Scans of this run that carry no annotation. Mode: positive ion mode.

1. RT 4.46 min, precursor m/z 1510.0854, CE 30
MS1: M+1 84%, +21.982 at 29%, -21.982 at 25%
[1510.078:0.069]|[780.552:0.117]|[730.538:0.106]|[304.212:0.042]|[184.073:1.000]|[146.981:0.010]|[125.000:0.073]|[86.096:0.118]

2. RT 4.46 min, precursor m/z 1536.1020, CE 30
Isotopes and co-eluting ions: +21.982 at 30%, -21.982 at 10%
[1536.089:0.051]|[806.569:0.059]|[780.554:0.064]|[756.552:0.060]|[730.536:0.061]|[304.209:0.020]|[198.089:0.015]|[184.073:1.000]|[146.982:0.011]|[125.000:0.046]|[104.107:0.013]|[86.096:0.104]

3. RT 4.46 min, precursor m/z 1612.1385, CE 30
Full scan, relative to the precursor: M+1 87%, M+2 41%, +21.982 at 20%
[806.569:0.153]|[802.530:0.011]|[710.668:0.010]|[304.216:0.038]|[184.073:1.000]|[146.982:0.032]|[125.000:0.059]|[98.984:0.011]|[86.096:0.134]

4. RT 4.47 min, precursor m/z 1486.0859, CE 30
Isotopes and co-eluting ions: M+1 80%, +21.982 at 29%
[1486.082:0.062]|[756.554:0.101]|[730.539:0.101]|[304.200:0.030]|[184.073:1.000]|[125.000:0.059]|[86.096:0.096]

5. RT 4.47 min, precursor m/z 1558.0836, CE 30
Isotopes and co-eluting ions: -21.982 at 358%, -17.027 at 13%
[1558.063:0.140]|[1457.347:0.103]|[828.541:0.526]|[802.532:0.527]|[778.531:0.557]|[752.516:0.484]|[713.079:0.194]|[693.435:0.144]|[645.479:0.211]|[619.466:0.455]|[595.473:0.113]|[569.453:0.124]|[304.228:0.255]|[304.188:0.211]|[281.815:0.093]|[184.073:0.149]|[170.917:0.090]|[147.872:0.095]|[146.982:1.000]|[116.497:0.083]|[114.546:0.081]|[97.881:0.103]|[94.970:0.104]|[86.096:0.567]

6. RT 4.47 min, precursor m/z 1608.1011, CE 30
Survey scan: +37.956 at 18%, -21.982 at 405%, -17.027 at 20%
[828.551:1.000]|[802.538:0.807]|[769.478:0.183]|[743.456:0.144]|[645.485:0.670]|[619.472:0.667]|[307.218:0.084]|[304.199:0.438]|[299.239:0.105]|[229.933:0.096]|[184.072:0.091]|[146.982:0.641]|[143.493:0.085]|[129.973:0.095]|[119.311:0.085]|[99.725:0.080]|[86.096:0.356]|[71.073:0.093]

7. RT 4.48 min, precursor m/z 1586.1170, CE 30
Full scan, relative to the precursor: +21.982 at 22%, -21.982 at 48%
[1586.115:0.049]|[806.568:0.122]|[780.552:0.131]|[304.194:0.013]|[198.089:0.019]|[184.073:1.000]|[146.982:0.021]|[125.000:0.051]|[104.107:0.013]|[98.984:0.014]|[86.096:0.125]

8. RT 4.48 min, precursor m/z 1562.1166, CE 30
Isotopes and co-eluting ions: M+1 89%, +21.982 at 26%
[1562.117:0.048]|[806.567:0.096]|[756.553:0.096]|[304.203:0.027]|[198.089:0.018]|[184.073:1.000]|[125.000:0.056]|[104.107:0.016]|[86.097:0.112]

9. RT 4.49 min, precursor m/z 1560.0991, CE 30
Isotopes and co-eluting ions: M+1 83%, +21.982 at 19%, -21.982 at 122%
[802.528:0.016]|[780.551:0.182]|[758.219:0.015]|[710.677:0.018]|[605.942:0.018]|[517.529:0.013]|[510.336:0.013]|[489.302:0.014]|[304.199:0.061]|[299.866:0.014]|[289.132:0.014]|[184.971:0.013]|[184.073:1.000]|[175.372:0.013]|[152.244:0.013]|[146.982:0.067]|[125.000:0.054]|[86.096:0.142]|[82.585:0.015]|[71.341:0.013]

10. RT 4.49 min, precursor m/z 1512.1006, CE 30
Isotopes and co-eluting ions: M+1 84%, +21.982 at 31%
[756.554:0.152]|[304.222:0.037]|[184.073:1.000]|[125.000:0.041]|[104.107:0.010]|[86.096:0.100]

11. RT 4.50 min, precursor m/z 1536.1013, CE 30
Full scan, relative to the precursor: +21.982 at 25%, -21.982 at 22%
[1536.082:0.057]|[806.566:0.049]|[780.555:0.074]|[756.552:0.078]|[730.532:0.048]|[712.425:0.013]|[304.208:0.043]|[198.089:0.011]|[184.073:1.000]|[125.000:0.065]|[98.984:0.010]|[86.096:0.122]|[71.073:0.011]

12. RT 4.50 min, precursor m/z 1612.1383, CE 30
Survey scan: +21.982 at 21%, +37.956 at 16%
[821.599:0.011]|[807.572:0.097]|[806.563:0.090]|[804.192:0.015]|[713.245:0.011]|[710.692:0.012]|[704.396:0.011]|[700.554:0.011]|[304.227:0.039]|[203.589:0.011]|[185.077:0.053]|[184.073:1.000]|[178.524:0.011]|[125.000:0.058]|[115.679:0.010]|[104.107:0.013]|[98.984:0.017]|[86.097:0.125]

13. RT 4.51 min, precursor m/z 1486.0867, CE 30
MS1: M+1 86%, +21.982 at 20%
[1164.213:0.021]|[1037.767:0.023]|[964.631:0.020]|[847.717:0.017]|[756.549:0.116]|[730.536:0.090]|[695.368:0.022]|[514.474:0.020]|[304.223:0.053]|[209.195:0.017]|[184.073:1.000]|[165.841:0.017]|[125.000:0.040]|[86.096:0.100]|[79.957:0.024]|[74.900:0.020]

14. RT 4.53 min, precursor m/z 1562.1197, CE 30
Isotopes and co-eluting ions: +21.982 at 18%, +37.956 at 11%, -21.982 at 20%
[806.565:0.030]|[782.559:0.018]|[780.558:0.018]|[756.554:0.028]|[750.877:0.015]|[325.210:0.014]|[307.107:0.014]|[304.199:0.046]|[282.221:0.014]|[184.073:1.000]|[125.000:0.058]|[86.097:0.134]|[82.108:0.012]|[78.659:0.012]

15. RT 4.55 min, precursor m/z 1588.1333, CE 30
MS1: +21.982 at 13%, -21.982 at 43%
[1233.014:0.012]|[806.571:0.120]|[782.567:0.138]|[712.415:0.017]|[528.077:0.011]|[511.624:0.010]|[499.656:0.012]|[304.218:0.061]|[265.088:0.011]|[256.691:0.010]|[241.677:0.011]|[239.075:0.010]|[184.101:0.013]|[184.073:1.000]|[146.982:0.012]|[125.000:0.051]|[86.097:0.117]|[71.073:0.016]

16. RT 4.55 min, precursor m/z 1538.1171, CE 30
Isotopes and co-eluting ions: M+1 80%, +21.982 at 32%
[904.226:0.012]|[782.566:0.073]|[756.557:0.096]|[304.193:0.023]|[198.088:0.014]|[185.076:0.018]|[184.073:1.000]|[133.702:0.012]|[125.000:0.039]|[104.107:0.016]|[86.096:0.102]|[71.073:0.011]

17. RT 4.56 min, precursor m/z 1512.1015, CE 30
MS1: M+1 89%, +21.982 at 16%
[782.565:0.076]|[730.531:0.071]|[710.669:0.024]|[307.990:0.017]|[304.232:0.019]|[304.198:0.046]|[238.144:0.017]|[223.363:0.017]|[215.893:0.017]|[184.073:1.000]|[132.235:0.016]|[125.000:0.032]|[87.330:0.017]|[86.096:0.135]

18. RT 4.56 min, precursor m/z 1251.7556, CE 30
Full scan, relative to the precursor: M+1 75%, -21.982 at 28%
[1251.755:1.000]|[1048.670:0.047]|[886.619:0.510]|[869.276:0.025]|[747.974:0.025]|[724.567:0.100]|[718.976:0.029]|[532.920:0.023]|[388.119:0.030]|[304.235:0.055]|[304.194:0.079]|[287.780:0.023]|[226.067:0.038]|[196.775:0.027]|[139.079:0.028]|[128.886:0.025]

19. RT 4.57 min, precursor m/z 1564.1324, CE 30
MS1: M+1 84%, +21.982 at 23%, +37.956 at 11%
[1564.126:0.063]|[782.568:0.199]|[304.216:0.030]|[198.089:0.012]|[185.077:0.012]|[184.073:1.000]|[125.000:0.048]|[86.096:0.099]

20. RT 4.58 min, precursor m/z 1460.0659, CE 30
[1460.069:0.070]|[730.536:0.178]|[712.105:0.012]|[304.223:0.031]|[304.186:0.013]|[185.077:0.012]|[184.073:1.000]|[125.000:0.049]|[86.096:0.097]

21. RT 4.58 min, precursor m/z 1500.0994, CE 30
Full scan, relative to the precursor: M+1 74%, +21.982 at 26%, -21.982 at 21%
[1500.089:0.045]|[725.556:0.765]|[718.532:0.031]|[666.481:0.426]|[542.493:0.514]|[413.111:0.032]|[304.195:0.109]|[303.903:0.031]|[301.359:0.027]|[201.812:0.034]|[185.077:0.039]|[184.073:1.000]|[159.726:0.024]|[146.981:0.136]|[146.103:0.027]|[97.224:0.029]|[86.097:0.275]|[80.614:0.027]

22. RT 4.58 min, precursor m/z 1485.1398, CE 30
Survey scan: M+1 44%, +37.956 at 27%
[1485.132:0.036]|[965.624:0.020]|[782.568:0.072]|[703.573:0.049]|[304.211:0.027]|[184.073:1.000]|[125.000:0.049]|[86.096:0.084]

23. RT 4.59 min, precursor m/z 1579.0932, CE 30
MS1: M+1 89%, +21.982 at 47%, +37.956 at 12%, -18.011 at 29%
[1408.598:0.167]|[1147.899:0.206]|[1084.236:0.180]|[804.546:1.000]|[621.481:0.302]|[608.767:0.168]|[565.142:0.174]|[304.231:0.237]|[304.195:0.562]|[184.073:0.263]|[146.982:0.671]|[112.032:0.162]|[111.358:0.199]|[86.096:0.344]

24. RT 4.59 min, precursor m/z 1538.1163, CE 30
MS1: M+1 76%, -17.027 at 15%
[1538.122:0.047]|[807.565:0.011]|[782.573:0.052]|[756.554:0.050]|[731.538:0.015]|[712.887:0.010]|[542.492:0.010]|[304.215:0.044]|[185.077:0.057]|[184.073:1.000]|[146.982:0.011]|[125.000:0.047]|[104.107:0.013]|[86.096:0.126]

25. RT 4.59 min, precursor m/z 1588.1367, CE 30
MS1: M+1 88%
[807.572:0.025]|[806.568:0.061]|[783.578:0.027]|[782.562:0.028]|[711.651:0.024]|[706.181:0.016]|[577.478:0.016]|[374.040:0.015]|[334.808:0.015]|[304.204:0.082]|[231.230:0.016]|[225.742:0.019]|[185.076:0.053]|[184.073:1.000]|[149.902:0.015]|[125.000:0.032]|[86.096:0.127]|[85.034:0.014]

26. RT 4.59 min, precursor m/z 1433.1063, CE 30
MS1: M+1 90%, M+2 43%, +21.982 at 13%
[1433.105:0.036]|[913.606:0.013]|[730.538:0.072]|[703.575:0.054]|[184.073:1.000]|[125.000:0.055]|[104.107:0.019]|[86.096:0.091]

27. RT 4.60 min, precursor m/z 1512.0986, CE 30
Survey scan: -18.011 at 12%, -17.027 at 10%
[1512.096:0.052]|[782.569:0.082]|[756.548:0.042]|[730.537:0.064]|[304.191:0.010]|[198.089:0.020]|[185.077:0.029]|[184.073:1.000]|[125.000:0.063]|[104.107:0.010]|[86.097:0.122]

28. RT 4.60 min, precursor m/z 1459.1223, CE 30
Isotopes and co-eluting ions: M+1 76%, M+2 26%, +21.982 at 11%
[1459.111:0.022]|[939.617:0.010]|[756.553:0.055]|[703.574:0.043]|[184.073:1.000]|[125.000:0.057]|[104.107:0.019]|[98.984:0.012]|[86.096:0.103]|[71.073:0.011]

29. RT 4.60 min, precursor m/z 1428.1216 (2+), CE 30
[1428.124:0.248]|[726.559:0.019]|[725.557:1.000]|[717.592:0.012]|[666.483:0.636]|[542.490:0.715]|[520.508:0.013]|[502.500:0.023]|[304.227:0.014]|[198.089:0.029]|[146.982:0.120]|[86.096:0.164]|[80.619:0.024]|[80.613:0.024]|[74.055:0.016]|[74.050:0.015]|[71.072:0.014]

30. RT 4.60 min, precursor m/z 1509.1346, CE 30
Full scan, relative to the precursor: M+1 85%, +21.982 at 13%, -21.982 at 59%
[1509.145:0.031]|[806.571:0.086]|[703.576:0.053]|[304.219:0.021]|[184.073:1.000]|[125.000:0.062]|[104.107:0.018]|[86.096:0.115]

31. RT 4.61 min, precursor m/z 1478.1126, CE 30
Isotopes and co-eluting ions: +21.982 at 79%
[1051.469:0.015]|[965.255:0.013]|[712.032:0.024]|[703.577:0.021]|[617.185:0.015]|[436.873:0.016]|[346.753:0.015]|[304.203:0.073]|[184.073:1.000]|[134.882:0.014]|[130.146:0.011]|[125.000:0.030]|[86.096:0.076]

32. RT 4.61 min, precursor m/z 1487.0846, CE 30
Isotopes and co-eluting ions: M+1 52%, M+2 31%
[784.570:0.016]|[783.568:0.024]|[782.563:0.015]|[757.559:0.069]|[756.555:0.049]|[731.541:0.058]|[730.539:0.051]|[704.581:0.019]|[703.573:0.013]|[304.224:0.014]|[198.089:0.013]|[185.077:0.084]|[184.073:1.000]|[125.000:0.045]|[104.107:0.014]|[86.097:0.082]|[71.073:0.010]

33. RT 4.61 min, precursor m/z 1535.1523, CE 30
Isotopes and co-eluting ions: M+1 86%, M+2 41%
[1535.151:0.032]|[1015.641:0.014]|[832.583:0.087]|[703.574:0.052]|[304.233:0.010]|[184.073:1.000]|[125.000:0.048]|[104.107:0.018]|[86.096:0.096]|[71.073:0.014]

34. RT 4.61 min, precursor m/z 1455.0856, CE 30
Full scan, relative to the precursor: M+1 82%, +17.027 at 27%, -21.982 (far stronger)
[1044.713:0.024]|[879.885:0.025]|[796.787:0.025]|[752.519:0.492]|[726.564:0.033]|[725.556:0.914]|[693.443:0.152]|[666.484:0.755]|[569.454:0.315]|[547.474:0.043]|[542.491:1.000]|[304.211:0.114]|[268.177:0.028]|[198.090:0.096]|[189.918:0.021]|[185.076:0.023]|[184.074:0.309]|[146.982:0.479]|[90.027:0.027]|[86.096:0.460]|[74.051:0.024]|[71.073:0.030]

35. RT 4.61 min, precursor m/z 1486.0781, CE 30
[783.571:0.023]|[782.572:0.019]|[756.553:0.059]|[730.537:0.052]|[704.578:0.017]|[703.577:0.016]|[198.089:0.014]|[185.077:0.023]|[184.073:1.000]|[125.000:0.054]|[104.107:0.015]|[86.096:0.093]

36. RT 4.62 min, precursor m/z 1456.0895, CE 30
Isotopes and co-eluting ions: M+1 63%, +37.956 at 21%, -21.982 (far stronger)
[753.524:0.409]|[752.520:0.467]|[726.560:0.731]|[725.554:0.926]|[693.440:0.110]|[683.783:0.051]|[667.488:0.538]|[666.477:0.680]|[570.459:0.329]|[569.450:0.324]|[554.687:0.047]|[543.492:0.657]|[542.491:1.000]|[511.534:0.070]|[455.121:0.050]|[346.409:0.053]|[304.209:0.294]|[184.074:0.307]|[158.013:0.049]|[146.982:0.803]|[86.096:0.646]

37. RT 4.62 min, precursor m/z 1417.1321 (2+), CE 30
[1429.112:0.044]|[1428.104:0.064]|[1417.126:0.014]|[1407.126:0.029]|[1406.122:0.035]|[726.559:0.077]|[725.558:0.203]|[713.732:0.015]|[704.578:0.017]|[703.573:0.108]|[667.484:0.047]|[666.483:0.169]|[543.493:0.038]|[542.490:0.160]|[304.220:0.047]|[198.089:0.028]|[185.077:0.032]|[184.073:1.000]|[146.982:0.030]|[125.000:0.033]|[104.107:0.031]|[86.096:0.138]

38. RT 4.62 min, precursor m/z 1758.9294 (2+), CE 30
[1408.152:0.043]|[1407.146:0.081]|[1406.139:0.060]|[886.637:0.013]|[705.581:0.010]|[704.579:0.044]|[703.575:0.070]|[185.077:0.058]|[184.073:1.000]|[125.000:0.044]|[104.107:0.017]|[86.096:0.073]

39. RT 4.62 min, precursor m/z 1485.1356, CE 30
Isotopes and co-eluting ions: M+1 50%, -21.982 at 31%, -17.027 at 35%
[1485.140:0.025]|[965.634:0.013]|[782.569:0.065]|[703.577:0.038]|[304.199:0.012]|[198.089:0.010]|[184.073:1.000]|[125.000:0.054]|[104.107:0.022]|[98.984:0.010]|[86.096:0.117]|[71.073:0.013]

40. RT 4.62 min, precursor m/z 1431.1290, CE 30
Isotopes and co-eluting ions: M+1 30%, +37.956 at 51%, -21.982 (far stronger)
[1431.127:0.156]|[1079.802:0.048]|[728.557:0.271]|[727.562:0.862]|[726.559:0.904]|[725.557:0.448]|[669.488:0.079]|[668.491:0.431]|[667.486:0.508]|[666.479:0.410]|[545.498:0.091]|[544.496:0.514]|[543.494:0.711]|[542.490:0.567]|[304.211:0.254]|[237.947:0.041]|[211.150:0.051]|[184.073:1.000]|[146.982:0.361]|[142.119:0.042]|[88.992:0.038]|[87.099:0.062]|[86.097:0.675]|[72.081:0.040]|[71.073:0.081]

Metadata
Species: Homo sapiens
Mass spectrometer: Thermo Q Exactive HF hybrid Orbitrap
Sample: material: iPSC-derived cardiomyocytes; mass range: highmz; treatment: fatty acid supplementation; genotype: HADHA mutant; method: reversed phase C18, positive mode; time: 12 days
Title: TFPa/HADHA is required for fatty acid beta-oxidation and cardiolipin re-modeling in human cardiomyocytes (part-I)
